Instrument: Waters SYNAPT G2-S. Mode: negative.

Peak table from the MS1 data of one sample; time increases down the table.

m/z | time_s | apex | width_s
515.073 | 460 | 2.6e2 | 10
351.055 | 461 | 2.1e3 | 8
121.029 | 461 | 2.5e2 | 13
223.170 | 463 | 3.9e2 | 6
953.444 | 463 | 3.5e2 | 22
485.221 | 463 | 2.7e2 | 6
275.096 | 464 | 7.5e2 | 20
258.992 | 464 | 3.9e2 | 16
381.280 | 464 | 3.8e2 | 6
535.052 | 464 | 3.7e2 | 46
422.983 | 464 | 2.7e2 | 49
376.998 | 465 | 3.9e2 | 5
397.223 | 465 | 3.7e2 | 4
342.137 | 466 | 4.8e2 | 24
541.035 | 466 | 4.1e2 | 7
301.159 | 466 | 3.9e2 | 4
499.177 | 466 | 3.1e2 | 9
187.097 | 466 | 2.5e2 | 5
293.140 | 467 | 2.9e3 | 10
359.207 | 467 | 1.4e3 | 5
791.395 | 467 | 9.2e2 | 9
514.075 | 467 | 5.2e2 | 17
792.389 | 467 | 4.6e2 | 6
417.194 | 467 | 3.9e2 | 5
474.088 | 467 | 3.7e2 | 18
253.108 | 467 | 3.4e2 | 11
551.046 | 467 | 2.5e2 | 5
407.172 | 467 | 2.4e2 | 5
530.071 | 468 | 6.1e2 | 13
273.030 | 468 | 3.7e2 | 10
323.024 | 469 | 6.4e2 | 6
283.061 | 470 | 2.1e3 | 8
365.198 | 471 | 9.1e2 | 9
268.038 | 471 | 6.3e2 | 8
403.048 | 471 | 5.3e2 | 6
375.182 | 471 | 3.8e2 | 14
255.103 | 471 | 3.7e2 | 8
385.079 | 471 | 3.3e2 | 7
313.239 | 472 | 2.7e3 | 5
379.178 | 472 | 3.8e2 | 7
398.128 | 472 | 3.3e2 | 11
296.096 | 472 | 2.9e2 | 11
353.035 | 472 | 2.7e2 | 15
372.186 | 472 | 2.6e2 | 12
351.018 | 474 | 6.6e2 | 10
333.135 | 474 | 3.6e2 | 8
271.061 | 474 | 2.9e2 | 10
487.236 | 474 | 2.5e2 | 11
351.181 | 475 | 1.6e3 | 6
311.222 | 475 | 1.6e3 | 8
355.121 | 475 | 5.1e2 | 9
551.050 | 475 | 3.0e2 | 43
445.224 | 476 | 1.1e3 | 4
361.078 | 476 | 1.0e3 | 9
377.197 | 476 | 9.5e2 | 13
305.141 | 476 | 8.1e2 | 10
303.126 | 476 | 7.5e2 | 11
794.411 | 476 | 3.1e2 | 10
335.187 | 478 | 2.0e3 | 4
259.064 | 478 | 5.7e2 | 9
379.211 | 478 | 3.7e2 | 13
328.157 | 478 | 3.2e2 | 9
291.034 | 478 | 2.7e2 | 5
350.033 | 479 | 4.3e2 | 8
378.202 | 479 | 3.1e2 | 13
541.029 | 480 | 3.8e2 | 30
174.956 | 480 | 3.1e2 | 12
204.031 | 480 | 2.6e2 | 31
631.386 | 481 | 2.7e3 | 4
315.254 | 482 | 1.2e3 | 4
275.060 | 482 | 7.8e2 | 9
313.238 | 482 | 6.8e2 | 6
895.400 | 482 | 3.5e2 | 15
809.395 | 482 | 2.8e2 | 22
237.113 | 483 | 1.5e3 | 12
293.212 | 486 | 3.6e3 | 7
361.200 | 486 | 6.6e2 | 5
724.264 | 486 | 2.6e2 | 14
702.281 | 487 | 1.7e3 | 16
309.207 | 487 | 4.9e2 | 6
471.591 | 487 | 3.3e2 | 7
498.321 | 488 | 1.7e3 | 3
209.086 | 488 | 1.6e3 | 10
377.161 | 488 | 5.2e2 | 5
343.249 | 488 | 3.2e2 | 7
134.895 | 488 | 2.4e2 | 11
315.253 | 489 | 3.2e3 | 3
333.171 | 489 | 1.8e3 | 16
478.299 | 489 | 4.3e2 | 4
575.287 | 489 | 2.9e2 | 5
351.182 | 490 | 1.4e3 | 9
638.332 | 490 | 1.0e3 | 4
792.390 | 490 | 5.1e2 | 18
443.208 | 491 | 1.0e3 | 5
313.243 | 491 | 2.8e2 | 9
269.044 | 491 | 2.6e2 | 7
476.279 | 492 | 2.3e3 | 3
793.415 | 492 | 3.5e2 | 13
347.188 | 492 | 3.1e2 | 9
225.077 | 492 | 2.6e2 | 12
381.194 | 492 | 2.5e2 | 10
387.094 | 493 | 8.7e2 | 7
365.196 | 493 | 7.1e2 | 11
393.191 | 493 | 4.8e2 | 8
334.175 | 493 | 4.0e2 | 14
777.375 | 493 | 2.9e2 | 8
291.196 | 494 | 3.9e2 | 8
366.203 | 494 | 3.5e2 | 5
181.086 | 494 | 2.5e2 | 8
293.181 | 494 | 2.5e2 | 12
524.281 | 496 | 5.7e2 | 8
390.141 | 496 | 4.9e2 | 10
317.211 | 496 | 3.4e2 | 18
304.158 | 496 | 2.9e2 | 10
498.291 | 497 | 1.8e3 | 16
307.155 | 497 | 1.5e3 | 9
412.142 | 497 | 1.2e3 | 11
444.080 | 497 | 9.1e2 | 7
459.239 | 498 | 1.4e3 | 6
471.085 | 498 | 2.5e2 | 13
544.266 | 499 | 1.2e3 | 6
279.233 | 499 | 1.2e3 | 4
391.176 | 499 | 7.8e2 | 9
249.113 | 499 | 7.5e2 | 5
493.034 | 499 | 2.8e2 | 8
863.488 | 500 | 2.3e3 | 3
554.301 | 500 | 6.2e2 | 4
112.985 | 500 | 4.5e2 | 4
367.212 | 501 | 6.6e2 | 21
485.222 | 501 | 4.7e2 | 11
278.917 | 501 | 3.0e2 | 10
593.276 | 502 | 2.4e2 | 27
363.216 | 503 | 6.5e2 | 7
422.328 | 504 | 8.6e2 | 3
793.402 | 505 | 8.4e2 | 64
596.288 | 507 | 3.6e2 | 7
539.045 | 507 | 3.3e2 | 8
293.212 | 510 | 2.5e3 | 4
363.181 | 510 | 2.4e3 | 10
495.037 | 510 | 4.0e2 | 15
258.992 | 510 | 3.4e2 | 9
361.201 | 510 | 2.6e2 | 7
279.125 | 510 | 2.5e2 | 11
342.139 | 511 | 1.0e3 | 13
671.411 | 511 | 8.0e2 | 3
224.020 | 511 | 6.0e2 | 13
319.155 | 511 | 2.5e2 | 15
595.290 | 512 | 1.7e3 | 14
263.129 | 512 | 5.5e2 | 11
257.007 | 512 | 3.4e2 | 5
297.243 | 513 | 1.9e3 | 6
271.229 | 513 | 7.1e2 | 9
269.211 | 513 | 4.5e2 | 6
493.039 | 514 | 2.2e3 | 23
373.166 | 514 | 1.0e3 | 13
371.245 | 514 | 4.6e2 | 6
343.251 | 514 | 4.1e2 | 5
251.129 | 516 | 1.7e3 | 13
112.985 | 516 | 6.8e2 | 6
447.135 | 516 | 3.1e2 | 10
791.387 | 519 | 1.0e3 | 39
199.997 | 519 | 4.2e2 | 13
515.022 | 519 | 2.6e2 | 17
541.028 | 520 | 3.2e2 | 20
777.368 | 521 | 2.9e2 | 7
792.382 | 522 | 4.1e2 | 10
506.326 | 523 | 3.4e3 | 4
478.294 | 523 | 2.6e3 | 3
281.249 | 523 | 6.5e2 | 3
344.152 | 523 | 3.1e2 | 6
568.352 | 524 | 7.2e2 | 3
794.407 | 524 | 3.9e2 | 36
436.282 | 525 | 3.7e2 | 3
295.228 | 526 | 2.7e3 | 7
271.230 | 526 | 2.5e2 | 8
395.154 | 527 | 4.1e2 | 6
509.033 | 530 | 6.1e2 | 21
373.202 | 530 | 4.8e2 | 6
486.228 | 531 | 4.3e2 | 4
462.299 | 532 | 3.1e3 | 6
550.352 | 532 | 6.3e2 | 5
552.368 | 533 | 2.4e3 | 3
485.222 | 534 | 1.2e3 | 21
554.348 | 534 | 5.7e2 | 3
297.244 | 535 | 7.3e2 | 4
367.246 | 535 | 3.2e2 | 5
791.391 | 537 | 8.3e2 | 24
500.226 | 538 | 4.1e2 | 9
571.290 | 540 | 1.2e3 | 22
955.456 | 540 | 6.2e2 | 18
610.374 | 541 | 2.5e3 | 6
433.237 | 541 | 1.4e3 | 16
297.243 | 542 | 1.7e3 | 6
345.171 | 542 | 8.6e2 | 10
313.272 | 543 | 2.6e2 | 4
189.039 | 545 | 3.4e2 | 12
453.202 | 546 | 6.4e2 | 7
717.368 | 546 | 3.1e2 | 7
415.174 | 546 | 2.8e2 | 4
507.274 | 547 | 5.2e2 | 34
